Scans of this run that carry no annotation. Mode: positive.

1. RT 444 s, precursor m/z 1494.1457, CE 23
184.0732 100 / 185.0773 1 / 198.0890 2 / 734.5691 57 / 735.5721 4 / 746.5031 1 / 748.5853 2 / 760.5846 56 / 761.5885 5 / 770.5081 2 / 774.6012 3 / 782.5656 1 / 1494.1469 50

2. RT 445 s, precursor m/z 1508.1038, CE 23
184.0732 100 / 185.0775 2 / 577.5187 7 / 599.5015 2 / 600.5014 2 / 723.4938 6 / 724.4970 7 / 725.4988 4 / 734.5685 1 / 746.5710 1 / 747.5734 2 / 748.5844 4 / 760.5845 74 / 761.5885 8 / 762.5930 1 / 782.5667 21 / 783.5698 29 / 784.5775 23 / 785.5801 1

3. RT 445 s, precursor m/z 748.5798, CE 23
81.0699 1 / 93.0699 2 / 95.0855 2 / 109.1011 1 / 121.1011 1 / 133.1012 1 / 184.0733 53 / 185.0770 2 / 279.2687 2 / 364.2611 25 / 385.2738 100 / 386.2762 2 / 607.5075 3 / 705.4732 2 / 730.5184 1 / 748.5849 13

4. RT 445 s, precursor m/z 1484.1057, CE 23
184.0733 100 / 760.5847 97 / 761.5880 6

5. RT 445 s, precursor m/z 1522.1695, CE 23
184.0732 100 / 185.0769 15 / 186.0777 5 / 198.0889 2 / 723.4923 1 / 760.5847 21 / 761.5882 47 / 762.5911 45 / 763.5940 18 / 775.6026 2 / 776.6057 2 / 782.5659 4 / 783.5700 2 / 1522.1760 3

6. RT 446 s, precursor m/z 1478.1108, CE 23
184.0732 100 / 185.0770 6 / 718.5754 3 / 719.5782 3 / 760.5847 54 / 761.5881 56 / 762.5911 2

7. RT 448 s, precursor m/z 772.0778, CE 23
184.0732 100

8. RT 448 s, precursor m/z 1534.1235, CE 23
184.0733 100 / 185.0768 5 / 577.5190 6 / 578.5217 3 / 599.4994 1 / 723.4958 3 / 724.4929 1 / 760.5845 50 / 761.5881 42 / 762.5925 2 / 773.5856 1 / 774.5919 2 / 782.5676 11 / 783.5684 5 / 784.5745 2 / 810.5999 2 / 811.6041 2 / 1243.8182 1

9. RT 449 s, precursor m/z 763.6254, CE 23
184.0732 100 / 185.0769 36 / 186.0776 24 / 187.0811 3

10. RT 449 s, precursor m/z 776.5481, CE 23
83.0858 1 / 91.0543 2 / 93.0699 1 / 95.0857 4 / 96.0891 2 / 97.0650 1 / 97.1013 1 / 105.0699 2 / 107.0855 1 / 109.1014 3 / 119.0856 2 / 121.1014 2 / 122.1043 1 / 131.0860 1 / 132.0892 1 / 133.1012 2 / 184.0734 17 / 185.0772 3 / 186.0781 1 / 202.0888 2 / 293.3034 2 / 385.2737 60 / 386.2772 100 / 387.2803 67 / 388.2823 1 / 390.2769 19 / 391.2799 27 / 392.2830 13 / 438.2063 1 / 450.9958 1 / 465.3180 1 / 577.5190 2 / 591.5334 24 / 634.5306 1 / 635.5369 16 / 758.5409 4

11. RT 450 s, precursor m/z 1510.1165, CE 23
184.0733 100 / 185.0770 6 / 577.5170 1 / 578.5256 2 / 579.5255 1 / 723.4905 1 / 760.5848 49 / 761.5883 45 / 762.4996 2 / 762.5927 3 / 782.5665 5 / 783.5690 2 / 786.5998 4 / 787.6033 4 / 794.5060 1

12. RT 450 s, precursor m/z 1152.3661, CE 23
184.0732 75 / 185.0764 4 / 260.8865 3 / 318.2479 3 / 398.9104 3 / 504.3462 5 / 550.2390 4 / 565.6006 3 / 599.4980 6 / 600.5048 5 / 619.9325 3 / 648.6302 6 / 666.6362 13 / 697.4772 3 / 723.4933 21 / 724.4956 10 / 725.5027 4 / 729.3624 3 / 756.5524 3 / 760.5850 51 / 761.5881 30 / 762.5934 12 / 772.5245 8 / 782.5660 100 / 783.5682 50 / 784.5750 12 / 786.6059 4 / 787.6036 4 / 794.5078 4 / 809.5810 3 / 1152.3556 19

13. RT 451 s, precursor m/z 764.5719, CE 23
85.1011 3 / 102.1276 46 / 184.0732 100 / 185.0768 45 / 186.0775 43 / 187.0811 9 / 386.2761 1 / 551.3279 2 / 579.5308 4 / 607.3900 5 / 623.5014 2 / 663.4527 11 / 721.4766 1

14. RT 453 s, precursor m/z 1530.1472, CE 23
184.0732 100 / 185.0767 1 / 744.5908 1 / 760.5834 2 / 761.5884 3 / 782.5666 1 / 786.5999 98 / 787.6041 6

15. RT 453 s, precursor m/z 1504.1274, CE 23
184.0732 100 / 718.5732 1 / 760.5848 87 / 761.5880 7 / 766.5335 1 / 786.6000 18 / 787.6032 2

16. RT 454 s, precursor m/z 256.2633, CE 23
256.1857 1 / 256.2633 100

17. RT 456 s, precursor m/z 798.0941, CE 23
184.0732 100 / 185.0776 2 / 739.4690 1 / 755.4995 1

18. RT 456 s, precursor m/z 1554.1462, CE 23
184.0732 100 / 185.0770 6 / 603.5327 1 / 625.5167 1 / 723.4941 1 / 749.5073 3 / 750.5132 2 / 751.5153 1 / 760.5899 2 / 761.5873 2 / 766.5370 3 / 782.5669 2 / 783.5734 1 / 786.6002 41 / 787.6033 40 / 788.5170 4 / 788.6082 2 / 789.5204 1 / 790.5335 3 / 791.5358 1 / 808.5814 9 / 809.5851 8 / 810.5959 12 / 811.6006 9 / 812.5191 5 / 813.5214 1

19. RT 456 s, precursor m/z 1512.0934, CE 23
164.0085 2 / 184.0733 17 / 185.0772 1 / 339.2898 1 / 341.3046 6 / 603.5340 91 / 604.5384 5 / 627.5341 100 / 628.5371 6 / 723.4904 1 / 724.4965 2 / 744.5557 2 / 760.5820 2 / 761.5853 2 / 766.5340 7 / 767.5386 11 / 768.5459 10 / 786.6003 10

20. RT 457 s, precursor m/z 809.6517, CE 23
86.0963 3 / 146.9817 5 / 184.0732 100 / 604.5372 2 / 625.5168 2 / 626.5192 14 / 749.5092 2 / 750.5121 24

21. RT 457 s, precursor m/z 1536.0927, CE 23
164.0084 3 / 184.0732 25 / 330.2787 1 / 341.3048 7 / 603.5339 9 / 604.5375 3 / 627.5342 100 / 628.5386 4 / 649.5161 1 / 650.5197 2 / 651.5331 9 / 723.4918 1 / 724.4969 1 / 747.4903 2 / 748.4971 1 / 749.5062 1 / 760.5841 3 / 766.5357 5 / 767.5392 6 / 768.5472 6 / 786.5993 15 / 787.6038 2 / 790.5337 8 / 791.5378 9 / 792.5404 6 / 808.5840 1 / 809.5870 1 / 810.5988 1 / 812.5205 1

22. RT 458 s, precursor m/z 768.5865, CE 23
184.0733 7 / 203.0823 1 / 203.1796 2 / 330.2799 1 / 341.3050 18 / 627.5341 100 / 628.5376 4

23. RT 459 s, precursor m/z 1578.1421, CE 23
164.0086 2 / 184.0733 100 / 185.0771 3 / 207.9984 1 / 603.5329 2 / 625.5154 4 / 626.5204 4 / 627.5310 3 / 649.5168 3 / 747.4924 4 / 749.5097 9 / 750.5129 13 / 751.5130 7 / 760.5916 1 / 773.5067 2 / 774.5139 2 / 782.5692 2 / 783.5701 2 / 786.6015 20 / 787.6049 6 / 788.5165 5 / 788.6094 3 / 790.5358 7 / 791.5372 3 / 808.5818 37 / 809.4890 2 / 809.5854 50 / 810.5961 68 / 811.6004 5 / 812.5161 7 / 813.5215 4 / 832.5778 5 / 833.5883 5 / 834.5107 7 / 834.6163 5 / 835.5215 1

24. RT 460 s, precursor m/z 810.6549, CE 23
184.0732 100

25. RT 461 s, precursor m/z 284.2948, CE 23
284.2946 100

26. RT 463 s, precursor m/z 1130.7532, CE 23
968.7058 1 / 1130.7539 100

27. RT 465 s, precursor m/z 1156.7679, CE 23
994.7181 1 / 1156.7682 100

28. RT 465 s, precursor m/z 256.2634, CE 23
256.2632 100

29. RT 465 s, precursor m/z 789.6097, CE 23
164.0085 2 / 184.0733 10 / 185.0766 1 / 186.0780 1 / 339.2890 1 / 352.2848 1 / 605.5499 15 / 606.5531 100 / 607.5560 3 / 650.5203 3 / 651.5327 2 / 732.5013 4 / 748.4996 2 / 749.5107 2

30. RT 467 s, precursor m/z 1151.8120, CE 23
171.2134 31 / 182.1033 28 / 184.0736 100 / 185.1634 31 / 228.8305 27 / 264.2704 26 / 322.3199 28 / 326.8312 27 / 339.1514 30 / 530.2291 29 / 614.1618 28 / 630.6198 60 / 790.6335 37

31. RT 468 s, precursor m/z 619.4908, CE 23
619.4903 100

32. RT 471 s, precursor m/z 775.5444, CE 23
164.0083 3 / 184.0732 100 / 185.0769 12 / 385.2737 12 / 392.2920 3 / 634.5230 2 / 651.5329 2 / 732.5016 9 / 775.5363 9

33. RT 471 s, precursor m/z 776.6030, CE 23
93.0700 2 / 95.0855 1 / 107.0855 1 / 121.1011 2 / 133.1011 1 / 135.1170 1 / 184.0733 14 / 185.0769 3 / 294.3152 1 / 307.2986 2 / 385.2738 100 / 386.2776 4 / 392.2924 27 / 466.3280 1 / 591.5359 1 / 635.5390 5 / 733.5073 3 / 758.5494 1 / 776.6091 3

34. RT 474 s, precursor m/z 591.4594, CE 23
591.4587 100

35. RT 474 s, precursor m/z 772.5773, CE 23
184.0732 100 / 185.0766 1 / 342.3084 2 / 629.5497 1 / 630.5534 4 / 631.5564 15

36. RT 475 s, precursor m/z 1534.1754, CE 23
184.0732 95 / 185.0770 1 / 605.5503 2 / 746.6077 4 / 768.5479 2 / 788.6158 100 / 789.6192 7 / 790.5336 2

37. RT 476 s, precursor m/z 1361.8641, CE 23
757.6000 1 / 1361.8629 100

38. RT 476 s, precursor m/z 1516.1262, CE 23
164.0082 8 / 184.0733 15 / 341.3053 7 / 482.3223 1 / 605.5499 93 / 606.5533 8 / 627.5325 2 / 628.5369 3 / 629.5500 100 / 630.5539 7 / 725.5086 3 / 726.5124 6 / 727.5147 3 / 746.5760 2 / 768.5515 26 / 769.5539 32 / 770.5571 20 / 788.6165 12 / 789.6198 1 / 792.5505 1

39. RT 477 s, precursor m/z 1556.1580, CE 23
184.0733 47 / 185.0764 2 / 605.5518 4 / 606.5533 2 / 627.5327 10 / 628.5327 4 / 751.5243 26 / 752.5273 18 / 753.5325 2 / 768.5509 4 / 788.6157 16 / 789.6207 5 / 790.5327 3 / 790.6221 2 / 791.5393 2 / 810.5975 100 / 811.6002 95 / 812.6104 7

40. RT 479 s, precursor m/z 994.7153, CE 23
994.7158 100

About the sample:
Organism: Homo sapiens
Instrument: Thermo Orbitrap Exploris 240
Study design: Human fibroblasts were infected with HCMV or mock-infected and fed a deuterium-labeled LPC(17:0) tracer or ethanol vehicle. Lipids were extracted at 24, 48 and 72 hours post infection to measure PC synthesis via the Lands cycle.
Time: 24 hours post infection
Strain: HFF-hTERT fibroblasts
Material: cultured fibroblast cells
Treatment: mock infection
Sample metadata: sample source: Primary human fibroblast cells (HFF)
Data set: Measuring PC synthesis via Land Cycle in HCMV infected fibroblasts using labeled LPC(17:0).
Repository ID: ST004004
